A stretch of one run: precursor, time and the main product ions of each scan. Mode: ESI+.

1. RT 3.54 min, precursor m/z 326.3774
57.072 2%, 71.088 1%, 88.111 1%, 155.032 2%, 158.153 2%, 200.198 1%, 240.252 1%, 240.272 3%, 241.194 1%, 242.281 4%, 251.001 1%, 256.263 1%, 267.279 1%, 268.300 6%, 284.191 1%, 284.298 2%, 285.162 3%, 285.180 2%, 285.282 1%, 285.299 2%, 290.292 1%, 308.324 2%, 309.221 1%, 326.378 100%

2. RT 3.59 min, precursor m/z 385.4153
88.113 100%, 298.311 18%, 385.414 41%

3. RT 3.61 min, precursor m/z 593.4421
89.059 3%, 133.083 3%, 177.112 5%, 199.120 1%, 221.138 2%, 265.172 1%, 279.154 1%, 284.293 5%, 296.297 3%, 296.331 58%, 298.314 7%, 310.314 2%, 341.344 1%, 385.381 1%, 458.793 2%, 584.925 16%, 591.357 2%, 593.440 100%

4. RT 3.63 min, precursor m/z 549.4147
89.061 4%, 133.085 5%, 177.111 4%, 199.124 1%, 221.137 2%, 243.152 1%, 265.166 1%, 270.315 14%, 271.284 1%, 271.318 15%, 309.187 1%, 317.106 3%, 341.339 2%, 356.070 1%, 377.125 1%, 385.366 1%, 406.249 3%, 414.764 2%, 489.253 10%, 503.305 1%, 516.122 2%, 532.150 2%, 532.390 2%, 540.902 29%, 541.403 2%, 547.334 2%, 547.666 1%, 549.416 100%

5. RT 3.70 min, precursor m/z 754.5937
296.331 3%, 298.313 45%, 298.346 100%, 345.162 3%, 401.224 37%, 457.288 74%

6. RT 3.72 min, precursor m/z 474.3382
289.098 6%, 345.162 18%, 401.224 81%, 457.286 100%

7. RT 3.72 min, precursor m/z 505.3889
71.085 1%, 73.026 1%, 85.106 1%, 89.061 4%, 133.083 5%, 155.100 1%, 177.108 10%, 199.144 2%, 221.136 5%, 253.292 2%, 265.158 1%, 341.323 1%, 341.343 2%, 362.221 9%, 370.736 4%, 385.366 5%, 392.288 2%, 404.238 3%, 459.270 1%, 464.304 3%, 488.357 8%, 495.277 2%, 496.877 61%, 497.404 1%, 503.309 4%, 503.777 1%, 505.391 100%

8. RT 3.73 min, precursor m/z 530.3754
58.065 1%, 74.099 13%, 89.056 2%, 140.063 1%, 140.145 7%, 401.217 1%, 417.304 1%, 418.353 1%, 457.276 2%, 457.291 4%, 473.906 3%, 473.926 7%, 474.425 8%, 513.366 1%, 528.271 2%, 530.376 100%

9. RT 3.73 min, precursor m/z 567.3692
111.091 33%, 177.141 1%, 184.077 18%, 185.074 6%, 270.270 19%, 270.312 32%, 298.315 47%, 298.340 2%, 311.293 21%, 312.292 9%, 447.265 5%, 507.067 6%, 509.457 6%, 550.441 3%, 550.475 2%, 567.371 100%

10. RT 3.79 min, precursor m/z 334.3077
124.111 2%, 148.049 4%, 149.065 5%, 180.176 1%, 271.154 2%, 299.154 5%, 299.182 4%, 316.292 6%, 317.302 2%, 334.311 100%

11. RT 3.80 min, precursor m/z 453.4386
59.062 45%, 88.113 2%, 95.081 6%, 102.128 3%, 113.073 2%, 135.083 5%, 147.087 2%, 151.144 9%, 173.128 2%, 240.160 8%, 352.144 5%, 366.335 5%, 393.302 2%, 435.415 10%, 436.339 6%, 453.435 100%

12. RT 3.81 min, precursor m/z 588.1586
73.050 8%, 132.139 8%, 132.149 2%, 135.061 30%, 310.362 11%, 315.189 6%, 326.966 37%, 326.986 10%, 386.985 6%, 387.006 4%, 388.991 28%, 399.019 2%, 403.041 13%, 415.035 58%, 425.350 7%, 465.040 11%, 465.063 35%, 477.001 5%, 477.052 100%, 481.056 5%, 481.078 33%, 493.073 13%, 493.096 18%, 553.118 7%, 570.910 5%

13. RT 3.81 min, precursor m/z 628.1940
73.048 3%, 149.044 2%, 207.032 10%, 223.064 38%, 241.074 5%, 267.000 25%, 281.052 28%, 297.083 12%, 341.018 25%, 355.070 100%, 371.102 98%, 389.113 4%, 429.091 24%, 445.121 39%, 593.159 13%, 611.172 9%, 628.195 43%

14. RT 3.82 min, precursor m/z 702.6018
191.139 7%, 192.150 2%, 311.349 5%, 312.290 3%, 312.326 100%, 312.360 51%, 391.275 3%, 419.266 3%, 522.492 2%, 642.411 4%, 646.362 4%, 667.477 2%

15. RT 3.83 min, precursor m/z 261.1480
98.977 100%, 99.977 25%, 135.079 23%, 140.002 47%, 140.010 8%, 141.002 28%, 159.005 13%, 160.037 21%, 178.061 13%, 200.059 5%, 201.063 14%

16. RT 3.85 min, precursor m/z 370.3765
55.055 4%, 59.062 12%, 67.053 4%, 83.083 5%, 88.111 5%, 95.087 3%, 119.086 3%, 123.114 5%, 254.278 9%, 269.155 3%, 270.279 4%, 275.272 3%, 284.341 4%, 293.175 3%, 296.297 7%, 296.336 4%, 297.230 3%, 309.954 3%, 310.316 3%, 312.316 3%, 314.307 84%, 325.323 16%, 335.308 7%, 335.333 5%, 352.360 27%, 352.394 100%, 353.214 3%, 353.344 69%

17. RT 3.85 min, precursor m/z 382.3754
59.062 8%, 102.128 4%, 103.127 3%, 189.163 3%, 294.275 5%, 305.280 3%, 308.337 11%, 322.323 3%, 323.318 14%, 324.325 100%, 354.375 24%, 364.372 15%, 364.398 3%, 365.232 4%, 365.341 13%

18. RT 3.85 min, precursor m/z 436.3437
59.064 1%, 71.086 3%, 88.113 1%, 111.093 1%, 113.130 3%, 149.022 40%, 167.033 9%, 217.059 1%, 235.067 1%, 261.026 1%, 261.046 4%, 261.147 5%, 278.218 4%, 279.157 9%, 348.327 1%, 377.119 9%, 377.256 1%, 390.325 2%, 391.284 49%, 418.399 2%, 419.368 3%, 419.378 1%, 436.343 100%

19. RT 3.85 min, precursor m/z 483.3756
59.063 5%, 74.098 2%, 85.102 1%, 88.109 1%, 89.057 2%, 89.064 3%, 113.060 2%, 133.085 8%, 155.101 2%, 177.106 6%, 221.143 1%, 297.326 2%, 340.214 11%, 348.714 4%, 348.736 4%, 353.217 3%, 355.267 7%, 371.226 5%, 396.381 6%, 415.247 3%, 425.400 12%, 466.341 16%, 466.368 3%, 466.390 8%, 466.446 4%, 474.858 45%, 474.891 13%, 483.376 100%

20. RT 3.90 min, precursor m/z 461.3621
59.062 2%, 71.062 10%, 73.030 1%, 85.108 2%, 89.061 5%, 133.084 8%, 177.112 8%, 199.116 1%, 243.142 3%, 311.300 3%, 318.186 1%, 318.198 4%, 341.337 3%, 356.979 1%, 371.216 2%, 397.238 2%, 400.968 2%, 401.267 7%, 420.213 1%, 443.284 2%, 443.373 1%, 443.396 2%, 444.288 1%, 444.346 9%, 452.846 41%, 459.273 2%, 459.292 3%, 461.363 100%

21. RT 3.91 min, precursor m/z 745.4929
184.075 6%, 191.140 1%, 191.148 4%, 272.293 3%, 282.322 1%, 354.369 5%, 354.382 5%, 355.303 1%, 355.334 1%, 355.381 4%, 355.415 2%, 391.292 2%, 415.033 1%, 418.058 2%, 603.289 7%, 630.549 4%, 685.212 3%, 685.336 2%, 710.229 5%, 727.493 4%, 728.565 4%, 745.496 100%

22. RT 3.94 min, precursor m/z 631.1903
223.064 10%, 224.064 7%, 225.060 7%, 266.997 5%, 267.999 6%, 268.997 6%, 281.051 5%, 282.053 5%, 283.049 6%, 284.051 5%, 342.022 5%, 343.017 6%, 344.018 6%, 355.071 12%, 356.073 24%, 357.069 27%, 358.069 29%, 371.102 14%, 372.103 29%, 373.100 34%, 374.100 39%, 432.089 8%, 446.125 6%, 447.120 8%, 448.120 17%, 596.158 10%, 614.172 8%, 631.194 100%

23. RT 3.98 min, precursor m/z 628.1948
207.032 6%, 223.063 24%, 241.074 3%, 266.999 18%, 281.051 19%, 297.081 8%, 341.018 17%, 355.071 85%, 371.101 100%, 389.110 3%, 429.088 14%, 445.120 28%, 593.157 8%, 611.168 7%, 628.195 80%

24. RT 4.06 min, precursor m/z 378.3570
55.060 5%, 56.056 2%, 59.062 28%, 88.112 3%, 100.112 14%, 125.060 12%, 254.283 56%, 256.967 7%, 257.983 13%, 262.038 4%, 265.184 4%, 284.331 100%, 325.225 3%, 333.306 4%, 342.389 4%, 343.224 3%, 360.331 6%, 361.211 3%, 361.321 3%

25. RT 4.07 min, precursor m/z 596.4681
284.332 100%, 285.335 13%, 596.468 21%

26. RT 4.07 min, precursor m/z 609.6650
284.331 100%, 326.341 34%, 609.664 26%

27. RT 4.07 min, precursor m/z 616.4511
88.111 11%, 149.021 1%, 284.328 27%, 285.340 4%, 338.342 4%, 338.380 9%, 355.076 2%, 415.043 4%, 473.269 3%, 483.365 2%, 531.200 1%, 581.070 4%, 581.119 13%, 599.391 2%, 616.451 100%

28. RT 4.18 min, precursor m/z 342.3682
254.284 4%, 270.281 1%, 284.329 1%, 301.141 50%, 324.326 1%, 324.362 13%, 325.315 2%, 342.372 100%

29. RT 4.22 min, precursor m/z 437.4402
58.069 2%, 59.067 1%, 88.113 3%, 140.142 4%, 149.022 5%, 150.026 2%, 167.035 1%, 217.049 3%, 261.045 4%, 262.045 1%, 279.053 1%, 284.331 3%, 324.324 12%, 338.335 1%, 364.350 1%, 377.126 17%, 377.205 1%, 377.336 1%, 377.361 1%, 378.118 1%, 380.395 1%, 391.296 1%, 392.278 2%, 392.296 4%, 396.269 1%, 419.385 1%, 420.343 1%, 437.445 100%

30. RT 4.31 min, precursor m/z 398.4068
59.063 27%, 83.087 1%, 88.114 2%, 173.043 1%, 197.099 2%, 256.266 7%, 285.331 5%, 338.340 3%, 339.333 2%, 340.357 55%, 352.357 1%, 353.363 2%, 363.350 2%, 366.381 1%, 380.351 3%, 380.386 10%, 381.333 3%, 381.373 16%, 398.407 100%

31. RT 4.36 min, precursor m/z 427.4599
59.063 10%, 88.112 47%, 105.029 6%, 118.084 3%, 135.116 3%, 149.018 4%, 284.334 6%, 324.321 6%, 339.276 8%, 339.341 6%, 340.357 100%, 346.360 20%, 350.319 4%, 350.331 4%, 350.355 6%, 354.345 3%, 364.373 3%, 368.344 6%, 374.335 4%, 374.359 7%, 383.167 4%, 392.357 11%, 409.081 3%, 409.386 4%, 409.430 16%, 410.349 15%, 410.397 15%, 427.459 65%

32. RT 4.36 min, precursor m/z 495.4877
208.170 1%, 210.185 1%, 268.305 1%, 270.316 1%, 301.141 1%, 308.322 1%, 308.339 1%, 349.332 1%, 408.368 1%, 413.265 15%, 434.472 3%, 436.314 1%, 437.417 2%, 450.467 1%, 460.454 3%, 477.476 25%, 478.455 5%, 478.481 2%, 495.486 100%

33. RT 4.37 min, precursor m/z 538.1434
191.003 2%, 207.032 39%, 223.064 89%, 225.045 3%, 265.020 3%, 281.050 100%, 297.082 12%, 299.062 17%, 341.022 2%, 397.368 10%, 415.033 2%, 503.111 11%, 520.370 3%, 521.119 45%, 538.143 49%

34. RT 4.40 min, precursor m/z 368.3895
55.057 1%, 84.083 1%, 88.115 2%, 89.117 1%, 98.059 1%, 98.094 1%, 112.076 2%, 199.964 1%, 282.311 1%, 294.284 1%, 312.328 1%, 322.345 1%, 340.362 1%, 350.340 25%, 350.375 13%, 368.387 100%

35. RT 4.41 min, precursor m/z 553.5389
89.063 6%, 133.084 5%, 134.089 3%, 177.112 4%, 275.172 2%, 283.176 6%, 284.321 2%, 386.374 2%, 477.479 4%, 477.501 6%, 492.443 3%, 495.489 29%, 495.512 6%, 535.545 4%, 536.461 100%, 536.503 2%

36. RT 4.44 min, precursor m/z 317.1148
59.062 1%, 102.092 2%, 128.951 3%, 163.112 1%, 197.081 3%, 256.966 15%, 256.996 3%, 282.243 1%, 300.269 4%, 317.117 100%

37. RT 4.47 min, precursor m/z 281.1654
93.035 2%, 121.028 4%, 122.033 3%, 123.034 3%, 149.023 57%, 150.025 76%, 151.028 100%, 198.157 2%, 205.085 4%, 206.090 8%, 207.091 19%, 281.166 26%

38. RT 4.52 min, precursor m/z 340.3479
254.283 100%, 270.314 4%, 280.298 10%, 284.292 5%, 296.297 2%, 298.310 50%, 305.311 5%, 323.322 9%

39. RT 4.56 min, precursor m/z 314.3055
58.068 30%, 91.056 12%, 92.057 5%, 149.024 20%, 150.028 9%, 194.904 4%, 206.087 6%, 254.286 100%, 270.098 3%, 272.294 3%, 296.324 3%, 296.335 9%, 297.176 8%, 297.195 5%, 297.235 8%, 297.250 9%

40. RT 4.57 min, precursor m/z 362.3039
57.072 1%, 67.057 2%, 155.027 2%, 156.026 5%, 172.071 1%, 232.078 2%, 249.068 21%, 250.073 25%, 253.221 3%, 277.204 2%, 292.261 63%, 295.219 1%, 305.124 3%, 305.140 4%, 306.136 22%, 309.246 7%, 327.225 1%, 327.249 8%, 345.238 4%, 345.267 3%, 345.296 2%, 362.307 100%

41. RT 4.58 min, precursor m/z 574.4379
60.083 1%, 101.108 1%, 102.129 39%, 149.025 1%, 205.084 1%, 279.158 2%, 305.133 1%, 361.194 6%, 417.257 4%, 473.314 14%, 574.439 100%

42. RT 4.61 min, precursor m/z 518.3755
249.065 5%, 305.131 13%, 361.192 58%, 417.255 46%, 473.318 100%, 518.376 92%

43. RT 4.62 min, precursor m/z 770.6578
296.333 2%, 297.339 3%, 298.312 100%, 298.344 40%, 361.190 19%, 417.257 25%, 473.318 56%, 474.325 7%, 475.325 6%

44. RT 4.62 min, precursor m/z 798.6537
326.343 100%, 361.194 5%, 417.256 8%, 473.318 20%, 798.654 95%

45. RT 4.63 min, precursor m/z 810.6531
249.069 2%, 338.340 8%, 338.378 49%, 361.195 13%, 391.280 2%, 417.253 30%, 473.317 100%

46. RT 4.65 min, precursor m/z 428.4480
102.128 1%, 109.102 1%, 284.333 2%, 296.328 2%, 322.348 1%, 324.366 2%, 326.338 1%, 327.348 2%, 336.363 12%, 392.429 7%, 393.412 1%, 410.432 47%, 428.445 100%

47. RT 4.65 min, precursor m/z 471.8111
172.119 22%, 179.180 34%, 361.202 48%, 384.395 100%, 411.301 34%, 436.373 35%, 436.408 71%, 454.444 72%

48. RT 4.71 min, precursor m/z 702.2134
73.048 2%, 147.065 3%, 149.044 3%, 207.032 8%, 221.084 3%, 223.063 29%, 266.999 20%, 281.051 32%, 297.082 22%, 315.092 8%, 341.018 44%, 355.070 90%, 371.101 100%, 389.111 2%, 415.036 3%, 429.089 84%, 445.121 76%, 463.129 5%, 503.107 5%, 519.140 9%, 651.145 5%, 667.177 30%, 685.186 7%, 702.214 74%

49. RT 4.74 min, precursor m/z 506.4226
88.112 30%, 265.068 5%, 321.121 13%, 377.188 42%, 433.251 31%, 448.418 4%, 471.275 3%, 471.398 3%, 488.444 4%, 489.316 100%, 506.421 57%

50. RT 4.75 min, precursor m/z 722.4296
101.069 1%, 102.128 12%, 460.954 3%, 549.024 1%, 549.060 1%, 549.364 1%, 607.530 1%, 607.567 1%, 611.026 1%, 621.299 3%, 621.327 5%, 627.053 1%, 663.479 1%, 705.463 1%, 705.480 1%, 720.133 1%, 722.433 100%

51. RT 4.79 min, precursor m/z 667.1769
221.082 9%, 221.093 4%, 266.999 12%, 281.047 5%, 340.331 8%, 340.389 9%, 341.017 66%, 341.388 4%, 342.344 7%, 355.056 11%, 355.077 6%, 372.310 8%, 389.331 5%, 429.092 97%, 434.146 5%, 509.164 7%, 544.877 6%, 566.259 6%, 572.100 6%, 605.309 10%, 607.401 6%, 621.302 5%, 622.275 5%, 622.304 44%, 622.334 18%, 650.215 12%, 651.152 12%, 667.177 100%

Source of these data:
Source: Mus musculus
Material: dorsal root ganglia
Time: 24 weeks of age
Treatment: high-fat diet
Strain: C57BL/6
Data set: Metabolomics Workbench ST000676 - GNPS - Effect of high fat diet and streptozotocin treatment on neuropathy
Keywords: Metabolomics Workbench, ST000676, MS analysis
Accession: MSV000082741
